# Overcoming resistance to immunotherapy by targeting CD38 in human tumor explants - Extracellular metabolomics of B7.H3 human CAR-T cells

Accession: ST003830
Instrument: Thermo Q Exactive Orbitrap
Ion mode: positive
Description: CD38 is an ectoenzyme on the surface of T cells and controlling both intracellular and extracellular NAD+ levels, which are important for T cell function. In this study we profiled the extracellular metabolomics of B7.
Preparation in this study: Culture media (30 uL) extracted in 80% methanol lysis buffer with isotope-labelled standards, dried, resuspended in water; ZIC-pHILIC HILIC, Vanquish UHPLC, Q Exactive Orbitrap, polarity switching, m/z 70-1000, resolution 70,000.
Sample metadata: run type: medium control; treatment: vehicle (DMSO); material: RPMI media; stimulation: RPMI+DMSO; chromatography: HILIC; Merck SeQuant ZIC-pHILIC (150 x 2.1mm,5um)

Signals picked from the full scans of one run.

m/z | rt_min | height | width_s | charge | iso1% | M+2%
191.093 | 0.08 | 1.2e6 | 5 | - | - | -
138.103 | 0.08 | 1.2e6 | 5 | - | - | -
232.119 | 0.08 | 1.2e6 | 5 | - | - | -
165.114 | 0.08 | 1.2e6 | 5 | - | - | -
150.103 | 0.08 | 1.2e6 | 5 | - | - | -
205.109 | 0.08 | 1.2e6 | 5 | - | - | -
141.077 | 0.08 | 1.2e6 | 5 | - | - | -
176.093 | 0.08 | 1.1e6 | 5 | - | - | -
177.114 | 0.08 | 1.1e6 | 5 | - | - | -
197.104 | 0.08 | 1.1e6 | 5 | - | - | -
178.109 | 0.08 | 1.1e6 | 5 | - | - | -
188.093 | 0.08 | 1.1e6 | 5 | - | - | -
182.093 | 0.08 | 1.0e6 | 5 | - | - | -
209.104 | 0.08 | 1.0e6 | 5 | - | - | -
131.082 | 0.08 | 9.9e5 | 5 | - | - | -
208.120 | 0.08 | 9.7e5 | 5 | - | - | -
184.108 | 0.08 | 9.7e5 | 5 | - | - | -
148.087 | 0.08 | 9.5e5 | 5 | - | - | -
142.098 | 0.08 | 9.5e5 | 5 | - | - | -
218.104 | 0.08 | 9.4e5 | 5 | - | - | -
195.088 | 0.08 | 9.2e5 | 5 | - | - | -
111.092 | 0.08 | 9.0e5 | 5 | - | - | -
153.077 | 0.08 | 8.8e5 | 5 | - | - | -
259.130 | 0.08 | 8.2e5 | 6 | - | - | -
168.077 | 0.08 | 8.0e5 | 5 | - | - | -
161.082 | 0.08 | 8.0e5 | 5 | - | - | -
183.088 | 0.08 | 7.9e5 | 5 | - | - | -
204.125 | 0.08 | 7.8e5 | 5 | - | - | -
142.061 | 0.08 | 7.8e5 | 5 | - | - | -
183.124 | 0.08 | 7.8e5 | 5 | - | - | -
153.114 | 0.08 | 7.6e5 | 5 | - | - | -
102.066 | 0.08 | 7.6e5 | 5 | - | - | -
234.135 | 0.08 | 7.5e5 | 5 | - | - | -
195.124 | 0.08 | 7.3e5 | 5 | - | - | -
211.119 | 0.08 | 7.3e5 | 5 | - | - | -
189.114 | 0.08 | 7.3e5 | 5 | - | - | -
216.125 | 0.08 | 7.3e5 | 5 | - | - | -
245.115 | 0.08 | 7.2e5 | 6 | - | - | -
178.098 | 0.08 | 7.1e5 | 5 | - | - | -
236.114 | 0.08 | 7.1e5 | 7 | - | - | -
124.051 | 0.08 | 7.1e5 | 5 | - | - | -
192.125 | 0.08 | 7.0e5 | 5 | - | - | -
223.119 | 0.08 | 6.8e5 | 5 | - | - | -
180.113 | 0.08 | 6.7e5 | 5 | - | - | -
134.071 | 0.08 | 6.6e5 | 5 | - | - | -
116.082 | 0.08 | 6.6e5 | 5 | - | - | -
247.130 | 0.08 | 6.6e5 | 7 | - | - | -
219.099 | 0.08 | 6.5e5 | 7 | - | - | -
89.071 | 0.08 | 6.5e5 | 5 | - | - | -
109.076 | 0.08 | 6.3e5 | 5 | - | - | -
113.090 | 0.08 | 6.3e5 | 5 | - | - | -
233.115 | 0.08 | 6.2e5 | 7 | - | - | -
141.066 | 0.08 | 6.2e5 | 5 | - | - | -
150.066 | 0.08 | 6.2e5 | 5 | - | - | -
222.135 | 0.08 | 6.2e5 | 5 | - | - | -
177.077 | 0.08 | 6.1e5 | 5 | - | - | -
250.130 | 0.08 | 6.1e5 | 5 | - | - | -
221.104 | 0.08 | 6.1e5 | 5 | - | - | -
87.092 | 0.08 | 6.1e5 | 6 | - | - | -
229.120 | 0.08 | 6.1e5 | 6 | - | - | -
87.055 | 0.08 | 5.9e5 | 5 | - | - | -
196.108 | 0.08 | 5.8e5 | 5 | - | - | -
246.135 | 0.08 | 5.8e5 | 5 | - | - | -
214.109 | 0.08 | 5.8e5 | 5 | - | - | -
172.108 | 0.08 | 5.7e5 | 6 | - | - | -
129.102 | 0.08 | 5.7e5 | 5 | - | - | -
180.088 | 0.08 | 5.6e5 | 5 | - | - | -
244.119 | 0.08 | 5.6e5 | 5 | - | - | -
273.146 | 0.08 | 5.5e5 | 7 | - | - | -
219.124 | 0.08 | 5.4e5 | 5 | - | - | -
230.104 | 0.08 | 5.3e5 | 5 | - | - | -
224.114 | 0.08 | 5.3e5 | 6 | - | - | -
199.119 | 0.08 | 5.1e5 | 5 | - | - | -
241.120 | 0.08 | 5.1e5 | 5 | - | - | -
173.082 | 0.08 | 5.1e5 | 5 | - | - | -
144.077 | 0.08 | 5.0e5 | 5 | - | - | -
187.098 | 0.08 | 5.0e5 | 5 | - | - | -
203.104 | 0.08 | 5.0e5 | 7 | - | - | -
238.130 | 0.08 | 5.0e5 | 5 | - | - | -
204.088 | 0.08 | 4.9e5 | 6 | - | - | -
248.114 | 0.08 | 4.9e5 | 7 | - | - | -
192.088 | 0.08 | 4.9e5 | 6 | - | - | -
156.113 | 0.08 | 4.8e5 | 5 | - | - | -
135.067 | 0.08 | 4.7e5 | 5 | - | - | -
235.119 | 0.08 | 4.7e5 | 7 | - | - | -
207.088 | 0.08 | 4.6e5 | 6 | - | - | -
196.120 | 0.08 | 4.6e5 | 5 | - | - | -
84.056 | 0.08 | 4.6e5 | 5 | - | - | -
243.135 | 0.08 | 4.5e5 | 7 | - | - | -
225.135 | 0.08 | 4.5e5 | 5 | - | - | -
185.104 | 0.08 | 4.4e5 | 6 | - | - | -
231.135 | 0.08 | 4.4e5 | 7 | - | - | -
182.129 | 0.08 | 4.4e5 | 5 | - | - | -
194.093 | 0.08 | 4.4e5 | 5 | - | - | -
162.103 | 0.08 | 4.2e5 | 5 | - | - | -
222.099 | 0.08 | 4.2e5 | 7 | - | - | -
262.130 | 0.08 | 4.2e5 | 7 | - | - | -
181.072 | 0.08 | 4.2e5 | 8 | - | - | -
141.102 | 0.08 | 4.1e5 | 5 | - | - | -
217.109 | 0.08 | 4.1e5 | 5 | - | - | -
